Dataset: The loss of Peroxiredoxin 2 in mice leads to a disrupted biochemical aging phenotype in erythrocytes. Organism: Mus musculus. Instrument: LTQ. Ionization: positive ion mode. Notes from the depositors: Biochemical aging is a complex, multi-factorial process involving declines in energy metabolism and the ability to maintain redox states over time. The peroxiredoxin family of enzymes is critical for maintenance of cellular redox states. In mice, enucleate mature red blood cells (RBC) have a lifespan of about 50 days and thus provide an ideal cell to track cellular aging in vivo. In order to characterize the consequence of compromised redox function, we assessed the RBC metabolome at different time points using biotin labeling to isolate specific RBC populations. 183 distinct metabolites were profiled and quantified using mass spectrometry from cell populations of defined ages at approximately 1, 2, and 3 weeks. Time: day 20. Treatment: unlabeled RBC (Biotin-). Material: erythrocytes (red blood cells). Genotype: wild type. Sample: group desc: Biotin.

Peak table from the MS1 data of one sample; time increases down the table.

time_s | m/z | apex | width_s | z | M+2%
327 | 838.3 | 2.3e4 | 9 | - | -
327 | 903.8 | 2.1e4 | 2 | - | -
327 | 868.4 | 1.9e4 | 5 | - | -
327 | 851.9 | 1.8e4 | 3 | - | -
327 | 849.7 | 1.7e4 | 3 | - | -
327 | 557.4 | 1.6e4 | 7 | - | -
327 | 497.2 | 1.0e4 | 2 | - | -
327 | 654.1 | 4.5e4 | 3 | - | -
327 | 432.3 | 4.1e4 | 8 | - | -
327 | 343.2 | 3.6e4 | 8 | - | -
327 | 610.1 | 2.9e4 | 5 | - | -
327 | 859.7 | 2.7e4 | 4 | - | -
327 | 684.4 | 2.4e4 | 5 | - | -
327 | 801.1 | 2.3e4 | 4 | - | -
327 | 554.4 | 2.0e4 | 4 | - | -
327 | 719.8 | 2.0e4 | 3 | - | -
327 | 696.7 | 1.6e4 | 4 | - | -
327 | 513.7 | 1.5e4 | 4 | - | -
327 | 840.0 | 1.5e4 | 4 | - | -
327 | 486.3 | 6.1e4 | 2 | - | -
327 | 727.4 | 4.7e4 | 3 | 1 | -
327 | 705.4 | 4.2e4 | 6 | - | -
327 | 637.4 | 3.2e4 | 2 | - | -
327 | 824.3 | 2.8e4 | 5 | - | -
327 | 771.6 | 2.8e4 | 7 | - | -
327 | 683.0 | 2.6e4 | 7 | - | -
327 | 827.5 | 2.2e4 | 7 | - | -
327 | 349.1 | 1.6e4 | 2 | - | -
327 | 539.1 | 1.4e4 | 3 | - | -
327 | 176.3 | 1.0e4 | 2 | - | -
328 | 550.3 | 5.6e4 | 2 | - | -
328 | 814.5 | 5.2e4 | 10 | - | -
328 | 806.5 | 4.4e4 | 3 | - | -
328 | 777.8 | 3.6e4 | 2 | - | -
328 | 640.5 | 3.4e4 | 2 | - | -
328 | 491.3 | 3.2e4 | 3 | - | -
328 | 639.5 | 3.2e4 | 3 | - | -
328 | 683.5 | 3.0e4 | 2 | - | -
328 | 843.5 | 3.0e4 | 2 | - | -
328 | 688.8 | 2.9e4 | 3 | - | -
328 | 754.3 | 2.9e4 | 8 | - | -
328 | 490.2 | 2.0e4 | 6 | - | -
328 | 538.1 | 2.0e4 | 3 | - | -
328 | 717.4 | 1.9e4 | 5 | - | -
328 | 700.5 | 1.9e4 | 3 | - | -
328 | 841.1 | 1.5e4 | 5 | - | -
328 | 671.9 | 1.5e4 | 3 | - | -
328 | 630.0 | 1.3e4 | 3 | - | -
328 | 883.6 | 1.2e4 | 3 | - | -
328 | 564.4 | 1.2e4 | 4 | - | -
328 | 192.1 | 8.8e3 | 2 | - | -
328 | 552.4 | 5.5e4 | 2 | - | -
328 | 815.5 | 5.1e4 | 3 | - | -
328 | 595.5 | 4.9e4 | 2 | 1 | -
328 | 331.2 | 4.0e4 | 4 | - | -
328 | 887.9 | 3.1e4 | 6 | - | -
328 | 826.1 | 2.5e4 | 6 | - | -
328 | 670.6 | 2.5e4 | 11 | - | -
328 | 805.3 | 2.2e4 | 3 | - | -
328 | 517.4 | 2.0e4 | 9 | - | -
328 | 216.2 | 1.8e4 | 6 | - | -
328 | 789.6 | 1.4e4 | 4 | - | -
328 | 574.2 | 1.3e4 | 3 | - | -
328 | 348.2 | 1.2e4 | 4 | - | -
328 | 249.3 | 9.8e3 | 3 | - | -
328 | 657.4 | 9.1e3 | 4 | - | -
328 | 190.2 | 8.2e3 | 3 | - | -
328 | 278.3 | 6.0e4 | 3 | - | -
328 | 326.2 | 5.0e4 | 3 | - | -
328 | 628.2 | 3.0e4 | 4 | - | -
328 | 824.6 | 2.9e4 | 2 | - | -
328 | 467.4 | 2.6e4 | 7 | - | -
328 | 716.7 | 2.0e4 | 4 | - | -
328 | 713.5 | 1.7e4 | 2 | - | -
328 | 247.2 | 1.5e4 | 7 | - | -
328 | 714.6 | 1.5e4 | 3 | - | -
329 | 628.9 | 4.7e4 | 3 | - | -
329 | 364.2 | 2.9e4 | 5 | - | -
329 | 332.3 | 2.4e4 | 3 | - | -
329 | 452.1 | 2.3e4 | 6 | - | -
329 | 625.3 | 2.2e4 | 3 | - | -
329 | 801.6 | 1.8e4 | 7 | - | -
329 | 867.4 | 1.7e4 | 2 | - | -
329 | 730.5 | 1.7e4 | 7 | - | -
329 | 220.2 | 1.7e4 | 4 | - | -
329 | 675.2 | 1.6e4 | 3 | - | -
329 | 631.4 | 1.5e4 | 3 | - | -
329 | 645.1 | 1.4e4 | 3 | - | -
329 | 509.5 | 3.4e4 | 3 | - | -
329 | 483.3 | 3.2e4 | 2 | - | -
329 | 681.3 | 3.0e4 | 2 | - | -
329 | 310.2 | 3.0e4 | 2 | - | -
329 | 511.4 | 2.4e4 | 3 | - | -
329 | 724.1 | 2.2e4 | 5 | - | -
329 | 593.3 | 1.6e4 | 2 | - | -
329 | 865.5 | 1.4e4 | 7 | - | -
329 | 872.6 | 1.3e4 | 3 | - | -
329 | 674.0 | 1.2e4 | 2 | - | -
329 | 595.9 | 1.2e4 | 2 | - | -
329 | 875.3 | 8.9e3 | 4 | - | -
